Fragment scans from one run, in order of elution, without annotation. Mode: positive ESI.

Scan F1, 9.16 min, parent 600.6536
peak_mz = { 487.153,459.056,572.313,583.314,555.354,582.353,373.773,452.967,487.762,340.084,333.945,488.131,572.081,372.867,442.162,481.076,581.036,374.871,585.428,366.022,556.182,554.088,460.202,573.420,373.964,466.147,348.898,376.088 };
rel = { 100.00,58.45,48.12,43.90,33.54,25.93,23.99,15.66,15.52,13.60,13.12,12.05,11.13,10.96,10.64,10.41,10.35,10.02,10.00,9.20,8.54,8.18,8.10,8.06,7.23,7.20,6.68,6.44 };

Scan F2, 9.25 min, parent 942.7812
peak_mz = { 825.323,678.247,537.115,797.321,679.228,650.247,826.305,565.100,664.213,465.962,538.131,777.321,798.309,437.944,924.401,566.120,811.293,827.297,665.212,843.327,523.133,925.422,651.210,591.208,778.376,539.188,636.243,423.967 };
rel = { 100.00,92.48,74.17,66.99,46.19,40.38,37.16,34.50,31.93,31.79,29.88,27.93,25.71,24.80,20.08,18.60,17.08,16.43,15.81,15.59,15.14,14.44,13.66,11.86,9.66,9.28,8.98,8.78 };

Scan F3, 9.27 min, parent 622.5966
peak_mz = { 594.301,481.184,595.321,604.313,508.178,482.175,576.282,491.147,474.992,541.897,465.210,603.090,447.064,474.132,328.178,384.929,502.022,578.193,605.476,211.772,424.083,605.266,341.928,390.053,510.111,367.992,310.911,270.959 };
rel = { 100.00,14.81,14.60,12.09,8.97,7.38,5.87,5.62,5.35,5.34,5.02,4.69,4.62,4.60,3.71,3.33,3.31,3.27,3.09,2.94,2.91,2.80,2.67,2.47,2.36,2.18,2.08,2.03 };

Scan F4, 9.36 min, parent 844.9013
peak_mz = { 566.212,713.315,567.229,325.985,685.329,453.040,353.964,714.280,826.405,686.291,538.258,715.270,454.088,467.023,425.011,699.286,812.453,798.352,731.384,814.325,539.243,827.383,600.417,355.032,326.996,671.209,798.543,799.246 };
rel = { 100.00,51.71,31.98,25.85,24.83,24.77,24.44,23.25,15.27,14.76,12.21,8.04,7.62,7.57,6.87,6.46,6.08,5.92,5.53,4.41,4.35,4.17,3.82,3.68,3.62,3.39,3.36,3.22 };

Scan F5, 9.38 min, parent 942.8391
peak_mz = { 811.327,664.210,537.121,783.354,812.325,437.956,665.261,636.218,565.095,784.326,829.353,465.968,538.133,924.401,825.295,637.226,830.298,678.213,577.245,797.334,566.049,813.349,925.343,826.305,605.181,438.995,650.190,466.965 };
rel = { 100.00,91.80,73.93,58.40,42.90,35.06,34.45,33.52,33.06,25.81,24.83,23.10,22.19,19.96,17.50,15.33,15.04,15.01,13.13,12.43,10.79,10.16,8.64,8.03,7.04,6.99,6.57,6.12 };

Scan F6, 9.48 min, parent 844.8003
peak_mz = { 580.240,566.221,713.339,727.271,467.078,367.993,581.230,339.983,699.354,685.342,567.218,728.347,700.344,468.041,714.293,826.452,552.213,686.288,439.015,369.040,538.154,727.446,341.006,827.345,798.454,812.434,582.190,729.387 };
rel = { 100.00,90.97,62.11,53.66,50.39,46.34,39.01,38.40,33.28,31.88,29.44,27.39,24.39,21.85,20.89,20.78,17.40,14.21,13.57,12.10,10.98,10.46,10.35,10.25,8.62,6.28,6.23,6.07 };

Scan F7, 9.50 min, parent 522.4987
peak_mz = { 504.199,183.980,505.192,184.897,494.117,503.024,185.835,374.082,267.021,506.242 };
rel = { 100.00,96.29,23.07,13.09,2.89,2.44,2.11,1.53,1.39,1.35 };

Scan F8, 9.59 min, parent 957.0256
peak_mz = { 825.329,678.238,537.101,797.336,826.348,650.251,679.236,538.112,565.092,798.332,466.010,437.981,843.356,938.440,566.110,651.224,591.280,827.387,939.423,844.385,438.975,467.011,799.387,592.300,423.988,460.129,680.237,619.289 };
rel = { 100.00,97.66,73.93,61.47,51.51,41.11,32.91,32.23,32.18,30.27,25.24,23.51,18.77,17.57,16.02,15.01,14.04,13.81,8.95,7.79,7.75,7.65,7.46,6.44,6.30,6.18,6.18,5.15 };

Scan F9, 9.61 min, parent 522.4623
peak_mz = { 504.225,183.958,505.003,505.189,506.159,184.988,503.249,356.991,244.022,479.991,317.990,377.147,366.369,296.006,365.960,500.990,347.021,520.303,395.052,297.177 };
rel = { 100.00,45.90,13.29,10.37,10.35,10.29,3.90,3.85,3.33,2.62,2.53,2.39,1.92,1.72,1.71,1.67,1.58,1.37,1.06,1.00 };

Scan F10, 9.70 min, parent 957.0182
peak_mz = { 825.325,678.253,537.115,650.266,797.314,826.322,798.322,679.243,565.123,538.102,843.348,465.946,437.945,938.397,651.233,827.361,591.268,680.237,910.422,799.296,911.378,939.331,565.996,844.330,619.185,438.966,652.161,939.528 };
rel = { 100.00,91.50,80.86,57.57,56.98,55.08,41.38,39.70,33.20,31.13,26.00,25.54,25.10,22.67,21.84,19.80,16.36,16.28,11.86,9.02,8.81,8.69,7.51,6.98,6.76,6.76,6.73,6.20 };

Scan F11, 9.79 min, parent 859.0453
peak_mz = { 580.246,727.312,699.356,467.090,581.206,340.059,728.330,368.030,552.250,700.365,840.455,439.091,468.071,729.367,841.455,812.487,713.316,826.459,582.212,745.353,369.016,553.222,440.118,341.022,566.223,827.403,714.328,813.427 };
rel = { 100.00,56.79,38.89,30.42,28.10,26.59,25.37,22.99,15.47,14.77,11.00,10.72,9.17,7.21,6.90,6.85,6.61,6.07,5.37,5.06,4.10,4.09,3.85,3.74,3.33,3.28,3.20,3.12 };

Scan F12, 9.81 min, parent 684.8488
peak_mz = { 666.666,667.659,668.550,282.097,601.326,557.233,426.147,227.053,598.303,648.670,300.992,630.649,330.897,603.216,605.267,503.086,476.053,307.897,456.772,209.991,370.963,419.053,391.054,408.022,332.928,629.218,411.065,652.148 };
rel = { 100.00,55.37,9.12,9.07,8.56,7.03,6.96,6.01,5.76,5.65,4.43,4.30,4.21,4.19,3.64,3.59,3.48,3.32,3.30,3.21,3.10,2.84,2.71,2.65,2.62,2.56,2.45,2.38 };

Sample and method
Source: Fungi
Instrument: amaZon X
Preparation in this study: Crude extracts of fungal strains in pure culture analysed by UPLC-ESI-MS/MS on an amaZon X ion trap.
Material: crude extract of pure fungal culture
Setting: root endosphere isolate
Method: UPLC-ESI-MS/MS, amaZon X
Title: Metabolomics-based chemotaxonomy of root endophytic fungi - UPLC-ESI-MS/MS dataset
